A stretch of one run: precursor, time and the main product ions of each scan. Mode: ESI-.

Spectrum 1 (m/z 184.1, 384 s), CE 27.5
BEGIN PEAKS
56.8, 50
72.6, 27
88.4, 40
89.1, 719
92.0, 31
95.9, 25
97.3, 56
99.2, 44
103.1, 34
108.9, 154
111.0, 54
113.1, 194
120.9, 34
123.0, 37
124.9, 129
127.9, 22
137.0, 102
139.1, 1000
140.1, 31
141.0, 128
150.8, 58
153.0, 13
154.9, 126
164.9, 705
166.0, 99
167.1, 188
170.8, 16
175.0, 13
END PEAKS

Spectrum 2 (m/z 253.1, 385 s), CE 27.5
BEGIN PEAKS
109.1, 23
179.0, 12
193.1, 19
207.8, 15
209.0, 41
209.9, 31
223.1, 14
230.0, 62
231.1, 45
232.7, 12
233.9, 159
234.8, 1000
236.0, 85
243.1, 31
244.0, 69
250.2, 14
253.1, 127
END PEAKS

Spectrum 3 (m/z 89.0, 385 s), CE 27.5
BEGIN PEAKS
88.1, 50
88.9, 1000
END PEAKS

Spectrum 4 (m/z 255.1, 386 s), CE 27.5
BEGIN PEAKS
210.0, 17
224.4, 13
232.2, 14
233.0, 22
235.9, 98
236.9, 1000
237.9, 30
245.3, 30
255.1, 147
END PEAKS

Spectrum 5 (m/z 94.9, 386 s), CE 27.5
BEGIN PEAKS
94.9, 1000
END PEAKS

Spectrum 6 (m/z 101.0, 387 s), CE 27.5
BEGIN PEAKS
56.8, 58
83.0, 7
101.0, 1000
END PEAKS

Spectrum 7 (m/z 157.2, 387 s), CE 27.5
BEGIN PEAKS
70.9, 7
97.1, 13
111.0, 21
113.0, 76
127.1, 14
128.0, 6
129.1, 14
138.0, 11
139.0, 89
157.1, 1000
END PEAKS

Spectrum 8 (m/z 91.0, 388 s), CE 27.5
BEGIN PEAKS
59.0, 49
71.0, 70
89.0, 43
90.9, 1000
END PEAKS

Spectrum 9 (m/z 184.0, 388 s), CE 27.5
BEGIN PEAKS
57.2, 21
64.1, 36
68.7, 117
81.0, 18
89.0, 632
93.0, 72
94.0, 13
95.1, 109
96.9, 41
101.0, 75
109.3, 239
113.0, 82
121.0, 57
123.0, 165
127.0, 24
139.1, 1000
139.9, 186
141.0, 244
151.0, 154
155.1, 292
155.9, 67
164.9, 989
166.0, 98
167.0, 88
169.3, 60
174.1, 126
175.6, 33
184.3, 56
END PEAKS

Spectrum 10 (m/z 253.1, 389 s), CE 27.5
BEGIN PEAKS
100.9, 14
146.8, 17
179.1, 11
180.9, 22
208.8, 46
223.1, 13
230.9, 26
234.7, 1000
235.8, 110
236.4, 22
238.4, 22
242.9, 13
244.0, 58
245.0, 46
248.1, 20
253.0, 160
END PEAKS

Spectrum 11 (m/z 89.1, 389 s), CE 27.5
BEGIN PEAKS
87.9, 51
88.9, 1000
END PEAKS

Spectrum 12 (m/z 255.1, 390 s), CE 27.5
BEGIN PEAKS
167.2, 12
193.0, 30
210.0, 20
211.1, 46
223.0, 12
235.8, 80
236.8, 1000
238.0, 41
239.0, 16
245.1, 29
246.1, 37
246.9, 18
254.9, 223
END PEAKS

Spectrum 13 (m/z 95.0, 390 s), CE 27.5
BEGIN PEAKS
94.1, 59
94.9, 1000
END PEAKS

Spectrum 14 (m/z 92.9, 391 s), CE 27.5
BEGIN PEAKS
92.9, 1000
END PEAKS

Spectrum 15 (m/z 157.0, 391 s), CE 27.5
BEGIN PEAKS
95.2, 13
98.0, 6
110.9, 22
112.3, 12
113.0, 75
114.1, 8
115.1, 10
127.1, 7
128.2, 11
139.1, 50
157.0, 1000
END PEAKS

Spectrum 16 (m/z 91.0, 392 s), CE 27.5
BEGIN PEAKS
58.9, 58
71.0, 84
88.9, 36
90.9, 1000
END PEAKS

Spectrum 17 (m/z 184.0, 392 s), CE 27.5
BEGIN PEAKS
56.8, 114
68.9, 125
81.0, 28
88.9, 800
91.8, 14
101.0, 227
108.7, 74
109.3, 48
111.0, 132
113.2, 85
118.5, 68
121.0, 15
124.9, 40
126.0, 27
131.8, 35
134.9, 134
137.9, 16
139.1, 1000
140.2, 50
141.0, 239
144.8, 24
151.3, 20
154.9, 142
165.1, 562
167.0, 28
169.1, 50
173.9, 96
184.0, 65
END PEAKS

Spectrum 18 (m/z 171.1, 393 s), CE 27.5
BEGIN PEAKS
59.0, 15
79.0, 17
98.0, 10
101.0, 8
103.1, 11
108.9, 16
111.1, 13
112.9, 19
125.3, 78
127.0, 275
128.0, 26
129.2, 11
135.1, 6
140.9, 7
141.9, 9
142.8, 27
152.1, 56
153.1, 188
154.1, 45
155.8, 10
171.0, 1000
END PEAKS

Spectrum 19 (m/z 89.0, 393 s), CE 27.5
BEGIN PEAKS
88.9, 1000
END PEAKS

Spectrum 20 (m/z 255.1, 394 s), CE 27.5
BEGIN PEAKS
183.0, 26
185.1, 14
226.9, 20
232.6, 36
233.2, 11
234.0, 44
235.0, 14
235.9, 173
236.9, 1000
238.1, 196
239.0, 12
245.0, 17
246.2, 78
255.0, 291
END PEAKS

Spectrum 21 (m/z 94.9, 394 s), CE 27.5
BEGIN PEAKS
94.0, 57
94.9, 1000
END PEAKS

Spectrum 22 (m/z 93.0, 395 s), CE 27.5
BEGIN PEAKS
92.9, 1000
END PEAKS

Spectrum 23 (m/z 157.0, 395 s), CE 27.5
BEGIN PEAKS
56.9, 6
71.0, 9
97.1, 20
112.0, 8
112.9, 84
113.9, 10
115.0, 10
125.1, 13
129.2, 14
138.4, 38
139.1, 69
149.0, 7
157.0, 1000
END PEAKS

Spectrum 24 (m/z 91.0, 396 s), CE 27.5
BEGIN PEAKS
59.0, 59
71.0, 60
89.0, 69
90.9, 1000
END PEAKS

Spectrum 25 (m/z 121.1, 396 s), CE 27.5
BEGIN PEAKS
76.9, 44
120.9, 1000
END PEAKS

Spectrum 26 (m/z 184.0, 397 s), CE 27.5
BEGIN PEAKS
56.8, 54
58.9, 51
69.1, 155
71.0, 56
89.0, 751
96.8, 260
100.6, 75
109.0, 181
111.1, 50
112.9, 74
121.1, 25
123.0, 143
124.9, 80
127.1, 38
127.8, 69
137.0, 182
138.0, 44
139.1, 1000
140.0, 300
140.9, 67
147.0, 27
153.1, 97
154.1, 36
155.1, 160
165.0, 486
167.1, 32
169.1, 88
175.9, 104
END PEAKS

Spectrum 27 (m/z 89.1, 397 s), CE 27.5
BEGIN PEAKS
71.0, 11
88.9, 1000
END PEAKS

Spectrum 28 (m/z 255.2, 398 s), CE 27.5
BEGIN PEAKS
195.1, 10
210.5, 35
211.2, 13
219.9, 14
233.9, 13
235.9, 197
236.9, 1000
237.6, 26
238.3, 23
240.0, 30
246.2, 83
247.0, 127
255.2, 107
END PEAKS

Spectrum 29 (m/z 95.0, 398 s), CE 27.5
BEGIN PEAKS
94.8, 1000
END PEAKS

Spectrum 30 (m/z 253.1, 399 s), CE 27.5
BEGIN PEAKS
105.1, 12
154.8, 10
179.1, 19
190.8, 35
207.1, 14
209.1, 72
210.1, 52
211.1, 40
225.0, 64
232.1, 11
234.1, 387
234.9, 1000
235.9, 43
238.4, 33
244.0, 32
244.8, 18
253.3, 163
END PEAKS

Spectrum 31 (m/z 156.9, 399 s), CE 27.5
BEGIN PEAKS
99.0, 20
101.0, 6
110.7, 10
112.1, 32
113.1, 63
124.8, 15
127.2, 12
127.9, 5
129.2, 17
138.3, 12
139.1, 82
148.8, 13
157.0, 1000
END PEAKS

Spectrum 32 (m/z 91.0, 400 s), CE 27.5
BEGIN PEAKS
58.9, 52
70.8, 66
88.9, 36
91.0, 1000
END PEAKS

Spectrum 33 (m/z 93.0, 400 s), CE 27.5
BEGIN PEAKS
92.0, 56
93.1, 1000
END PEAKS

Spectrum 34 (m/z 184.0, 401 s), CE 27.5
BEGIN PEAKS
57.1, 64
68.9, 52
71.8, 58
73.8, 37
85.0, 26
88.9, 432
89.7, 21
92.1, 34
97.1, 40
98.1, 14
101.0, 169
109.2, 54
113.1, 62
122.1, 82
124.0, 46
125.1, 224
127.3, 23
137.1, 61
139.0, 1000
140.2, 23
141.0, 163
150.9, 95
153.1, 60
153.9, 71
155.1, 44
164.9, 631
166.1, 25
168.0, 26
END PEAKS

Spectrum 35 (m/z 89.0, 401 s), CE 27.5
BEGIN PEAKS
88.1, 50
89.0, 1000
END PEAKS

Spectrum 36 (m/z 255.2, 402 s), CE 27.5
BEGIN PEAKS
112.8, 40
149.0, 13
155.0, 16
179.4, 10
193.3, 106
195.3, 18
199.0, 29
210.8, 80
226.8, 14
231.8, 54
234.0, 49
235.8, 87
237.0, 1000
238.1, 26
245.2, 22
245.9, 61
247.0, 129
255.3, 296
END PEAKS

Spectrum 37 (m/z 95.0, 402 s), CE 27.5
BEGIN PEAKS
94.1, 64
94.9, 1000
END PEAKS

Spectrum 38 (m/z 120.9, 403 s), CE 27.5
BEGIN PEAKS
77.0, 57
93.0, 11
120.9, 1000
END PEAKS

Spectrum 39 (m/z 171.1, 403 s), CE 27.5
BEGIN PEAKS
57.0, 6
74.9, 13
79.0, 18
84.9, 11
87.2, 10
96.9, 44
99.0, 34
102.0, 25
107.0, 20
108.9, 14
110.1, 13
125.1, 64
126.0, 15
127.1, 314
128.0, 24
134.9, 8
139.2, 31
140.1, 28
150.9, 46
152.3, 94
153.2, 315
154.2, 61
171.1, 1000
END PEAKS

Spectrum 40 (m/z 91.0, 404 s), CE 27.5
BEGIN PEAKS
59.0, 40
70.9, 61
88.9, 31
90.9, 1000
END PEAKS

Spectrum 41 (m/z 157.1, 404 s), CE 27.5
BEGIN PEAKS
78.9, 6
95.0, 13
99.0, 23
101.0, 12
101.9, 15
110.9, 16
112.9, 77
127.9, 9
129.0, 13
138.0, 6
139.0, 66
140.4, 13
157.1, 1000
END PEAKS

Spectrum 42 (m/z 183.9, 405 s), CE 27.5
BEGIN PEAKS
56.9, 120
69.0, 47
72.9, 13
89.0, 631
91.9, 99
92.9, 30
96.0, 13
98.2, 57
101.0, 266
103.3, 139
109.0, 17
122.9, 18
123.7, 75
125.1, 136
137.1, 65
138.9, 1000
140.0, 144
148.0, 17
153.1, 16
153.7, 34
155.0, 276
163.2, 80
164.9, 979
166.2, 196
168.1, 29
169.2, 65
183.9, 37
END PEAKS

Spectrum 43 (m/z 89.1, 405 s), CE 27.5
BEGIN PEAKS
70.9, 14
88.9, 1000
END PEAKS

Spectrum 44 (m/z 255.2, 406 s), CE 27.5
BEGIN PEAKS
109.0, 32
141.9, 11
157.0, 33
193.0, 11
194.2, 13
197.1, 42
211.2, 92
222.1, 12
232.0, 27
235.8, 229
236.9, 1000
237.9, 34
241.6, 84
245.4, 100
246.2, 127
247.6, 39
255.0, 273
END PEAKS

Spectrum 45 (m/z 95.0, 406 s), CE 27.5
BEGIN PEAKS
94.0, 60
94.9, 1000
END PEAKS

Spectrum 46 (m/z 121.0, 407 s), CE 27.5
BEGIN PEAKS
77.0, 31
120.9, 1000
END PEAKS

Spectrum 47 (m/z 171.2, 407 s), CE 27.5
BEGIN PEAKS
59.1, 34
87.1, 6
97.0, 5
98.1, 6
99.0, 17
101.0, 8
125.1, 74
126.2, 25
127.0, 223
128.0, 53
130.2, 22
139.1, 7
140.1, 9
142.1, 20
143.0, 20
144.2, 5
149.0, 27
152.1, 26
153.0, 121
154.3, 37
155.0, 6
171.1, 1000
END PEAKS

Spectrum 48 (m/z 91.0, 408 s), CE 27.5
BEGIN PEAKS
59.0, 45
71.0, 96
89.0, 47
90.9, 1000
END PEAKS

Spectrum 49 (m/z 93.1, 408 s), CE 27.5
BEGIN PEAKS
72.0, 5
92.9, 1000
END PEAKS

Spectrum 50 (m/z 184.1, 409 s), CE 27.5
BEGIN PEAKS
69.0, 265
76.9, 16
89.1, 629
92.0, 120
96.0, 44
97.0, 79
100.9, 80
111.2, 46
111.8, 121
113.5, 30
120.8, 44
123.2, 88
124.0, 32
133.1, 27
136.9, 27
137.9, 86
139.1, 1000
139.9, 301
141.1, 241
147.1, 41
154.1, 114
155.0, 147
156.0, 43
164.8, 718
166.1, 207
167.0, 180
170.2, 70
184.1, 285
END PEAKS

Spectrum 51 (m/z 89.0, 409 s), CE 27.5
BEGIN PEAKS
88.1, 100
88.9, 1000
END PEAKS

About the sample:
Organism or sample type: Rattus norvegicus
Acquired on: Thermo Q Exactive Orbitrap
Preparation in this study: Brain hemisphere flash frozen in liquid nitrogen; reversed phase ACE Excel 2 C18-PFP column (100 x 2.1 mm, 2 um); Thermo Q Exactive Orbitrap, positive and negative modes.
Run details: material: brain tissue; method: negative mode, reversed phase C18-PFP; chromatography: Reversed phase; ACE Excel 2 C18-PFP (100 x 2.1mm, 2um)
Project: Cocaine administration and withdrawal
Repository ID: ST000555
